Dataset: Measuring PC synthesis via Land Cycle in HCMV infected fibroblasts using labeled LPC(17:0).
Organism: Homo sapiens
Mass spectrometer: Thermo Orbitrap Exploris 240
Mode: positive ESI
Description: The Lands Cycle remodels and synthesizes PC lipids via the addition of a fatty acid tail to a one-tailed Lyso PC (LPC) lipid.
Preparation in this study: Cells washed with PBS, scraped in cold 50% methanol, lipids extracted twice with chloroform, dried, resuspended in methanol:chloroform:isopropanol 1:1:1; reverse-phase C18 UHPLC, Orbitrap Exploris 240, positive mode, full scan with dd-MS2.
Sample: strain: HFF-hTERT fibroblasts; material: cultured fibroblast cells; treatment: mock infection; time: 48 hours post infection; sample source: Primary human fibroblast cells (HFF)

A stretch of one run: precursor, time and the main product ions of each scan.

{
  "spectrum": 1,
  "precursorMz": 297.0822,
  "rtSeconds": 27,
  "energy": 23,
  "msms": {"137.0581": 88,"147.1190": 99,"153.8835": 100,"169.9026": 84}
}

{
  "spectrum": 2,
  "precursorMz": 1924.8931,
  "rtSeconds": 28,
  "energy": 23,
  "msms": {"156.9958": 79,"172.2911": 100,"202.6180": 80,"203.4528": 81,"525.8979": 85,"972.0925": 99,"1067.0969": 97,"1305.5376": 88}
}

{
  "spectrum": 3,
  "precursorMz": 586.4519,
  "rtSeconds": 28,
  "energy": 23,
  "msms": {"85.0003": 89,"119.0564": 88,"147.8338": 83,"279.7104": 83,"498.8572": 100,"514.2023": 95,"537.6213": 99}
}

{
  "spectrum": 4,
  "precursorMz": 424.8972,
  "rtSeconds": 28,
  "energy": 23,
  "msms": {"71.9845": 66,"72.1024": 69,"130.8665": 65,"153.1809": 75,"160.1420": 79,"202.0656": 100,"245.8955": 68,"296.2670": 61,"356.8497": 68}
}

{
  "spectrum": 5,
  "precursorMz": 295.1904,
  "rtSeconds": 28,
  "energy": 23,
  "msms": {"50.0550": 81,"79.8866": 71,"85.0964": 63,"108.9959": 73,"110.9430": 68,"194.8360": 77,"295.1882": 100}
}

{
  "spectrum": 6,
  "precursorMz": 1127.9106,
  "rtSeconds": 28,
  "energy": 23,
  "msms": {"149.5691": 49,"160.7805": 55,"173.2251": 51,"182.5239": 54,"194.6717": 60,"196.3960": 57,"202.0888": 100,"431.5625": 61}
}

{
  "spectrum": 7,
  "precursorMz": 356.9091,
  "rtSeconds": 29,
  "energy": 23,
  "msms": {"93.9622": 96,"194.7687": 100}
}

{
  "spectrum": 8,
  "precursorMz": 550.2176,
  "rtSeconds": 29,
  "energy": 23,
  "msms": {"203.0851": 100,"218.7873": 22,"314.1055": 24,"369.8851": 21,"501.3920": 22,"524.5351": 21}
}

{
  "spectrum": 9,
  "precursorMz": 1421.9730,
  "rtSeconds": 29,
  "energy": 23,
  "msms": {"150.9570": 8,"259.2244": 8,"375.3338": 9,"404.1956": 8,"422.3286": 9,"552.7148": 8,"659.1777": 9,"822.2365": 9,"1365.7788": 10,"1421.9717": 100}
}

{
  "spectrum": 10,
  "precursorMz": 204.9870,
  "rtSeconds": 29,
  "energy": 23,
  "msms": {"47.0770": 11,"88.9783": 13,"204.9869": 100}
}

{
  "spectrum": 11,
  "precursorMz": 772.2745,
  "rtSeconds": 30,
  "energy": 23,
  "msms": {"88.9781": 94,"133.1383": 100,"242.9152": 73,"246.9148": 83,"360.1545": 82,"421.9645": 80,"442.7948": 80,"685.7707": 84}
}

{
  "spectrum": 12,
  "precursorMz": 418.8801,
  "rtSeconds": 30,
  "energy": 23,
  "msms": {"66.0230": 77,"88.9777": 75,"137.8290": 91,"176.0791": 82,"188.9930": 88,"196.0775": 82,"203.0705": 83,"209.1178": 83,"233.1162": 100,"349.7881": 98}
}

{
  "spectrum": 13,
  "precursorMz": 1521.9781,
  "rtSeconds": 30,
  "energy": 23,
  "msms": {"157.7409": 9,"195.8398": 9,"264.0286": 9,"307.5622": 8,"307.6554": 10,"326.8557": 8,"376.9807": 7,"438.8491": 10,"459.0380": 8,"549.1759": 7,"592.7989": 10,"827.7126": 9,"976.1824": 8,"1238.0142": 9,"1521.9695": 100}
}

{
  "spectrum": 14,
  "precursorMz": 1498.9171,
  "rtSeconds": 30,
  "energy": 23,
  "msms": {"195.8314": 95,"265.0314": 82,"1262.0233": 100,"1359.8290": 92,"1444.6216": 91}
}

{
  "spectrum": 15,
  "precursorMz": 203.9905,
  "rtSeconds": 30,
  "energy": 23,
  "msms": {"52.0372": 12,"203.9907": 100}
}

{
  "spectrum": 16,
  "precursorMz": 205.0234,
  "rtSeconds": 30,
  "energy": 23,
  "msms": {"63.0382": 9,"80.0853": 9,"88.9781": 21,"92.9760": 9,"205.0231": 100}
}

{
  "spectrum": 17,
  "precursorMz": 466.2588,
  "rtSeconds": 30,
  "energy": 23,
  "msms": {"103.0382": 100,"169.8252": 97,"320.7876": 100,"463.2824": 92}
}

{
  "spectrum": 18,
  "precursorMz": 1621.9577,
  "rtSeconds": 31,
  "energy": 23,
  "msms": {"156.0974": 16,"173.3482": 15,"178.2754": 14,"427.1417": 18,"554.9339": 19,"587.7950": 18,"764.7037": 20,"769.1805": 18,"941.5724": 16,"1326.5948": 18,"1348.6653": 17,"1621.9633": 100}
}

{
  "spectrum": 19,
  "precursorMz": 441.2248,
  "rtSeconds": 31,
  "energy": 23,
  "msms": {"76.9631": 4,"79.0129": 4,"103.0726": 4,"106.0697": 4,"122.9795": 4,"307.9431": 4,"382.1888": 4,"441.2247": 100}
}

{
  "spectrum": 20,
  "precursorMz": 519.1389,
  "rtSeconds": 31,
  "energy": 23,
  "msms": {"81.9552": 31,"299.0615": 100,"330.8058": 37,"393.1935": 38,"409.9719": 41,"415.0337": 37}
}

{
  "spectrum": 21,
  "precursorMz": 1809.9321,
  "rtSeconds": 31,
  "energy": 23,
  "msms": {"238.3968": 86,"417.0223": 87,"473.4081": 83,"519.2167": 82,"528.9232": 84,"670.1121": 100,"949.6042": 81}
}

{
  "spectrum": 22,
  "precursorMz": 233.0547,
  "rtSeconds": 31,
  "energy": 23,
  "msms": {"72.9673": 17,"78.9883": 18,"233.0540": 100}
}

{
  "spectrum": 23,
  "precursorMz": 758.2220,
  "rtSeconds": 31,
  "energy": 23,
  "msms": {"80.9479": 6,"94.8790": 3,"127.9908": 3,"149.0451": 7,"167.0558": 8,"221.0844": 14,"225.0432": 9,"239.0952": 20,"281.0511": 36,"288.7210": 3,"295.1035": 6,"299.0616": 100,"341.0189": 12,"355.0700": 44,"355.0966": 4,"359.0285": 38,"369.1218": 4,"415.0367": 36,"429.0885": 52,"503.1079": 47,"524.3528": 3,"758.2193": 4}
}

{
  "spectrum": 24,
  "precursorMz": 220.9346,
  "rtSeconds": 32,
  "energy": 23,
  "msms": {"90.9766": 100,"193.1230": 21}
}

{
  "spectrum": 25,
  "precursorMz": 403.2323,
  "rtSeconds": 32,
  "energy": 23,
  "msms": {"65.9807": 78,"164.0802": 74,"182.9809": 75,"259.9976": 83,"277.8789": 83,"334.9809": 100}
}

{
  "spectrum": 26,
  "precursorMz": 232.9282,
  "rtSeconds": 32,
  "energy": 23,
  "msms": {"183.8506": 85,"222.0860": 100,"232.9271": 95}
}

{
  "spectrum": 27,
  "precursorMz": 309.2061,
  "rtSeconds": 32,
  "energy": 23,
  "msms": {"52.0149": 86,"70.0426": 83,"83.9915": 90,"203.8285": 100}
}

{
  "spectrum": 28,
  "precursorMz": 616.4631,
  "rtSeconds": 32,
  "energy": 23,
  "msms": {"209.0975": 80,"296.7109": 95,"333.9002": 89,"437.8025": 100,"556.2923": 95}
}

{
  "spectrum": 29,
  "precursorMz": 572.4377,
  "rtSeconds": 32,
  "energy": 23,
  "msms": {"62.0597": 91,"62.8187": 97,"66.4004": 99,"82.7744": 96,"90.3478": 94,"91.6900": 100,"100.2642": 89,"146.3454": 88,"225.7387": 96}
}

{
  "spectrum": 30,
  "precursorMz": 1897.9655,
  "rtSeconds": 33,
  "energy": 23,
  "msms": {"227.7090": 98,"242.0466": 92,"1489.0820": 100,"1780.9760": 95}
}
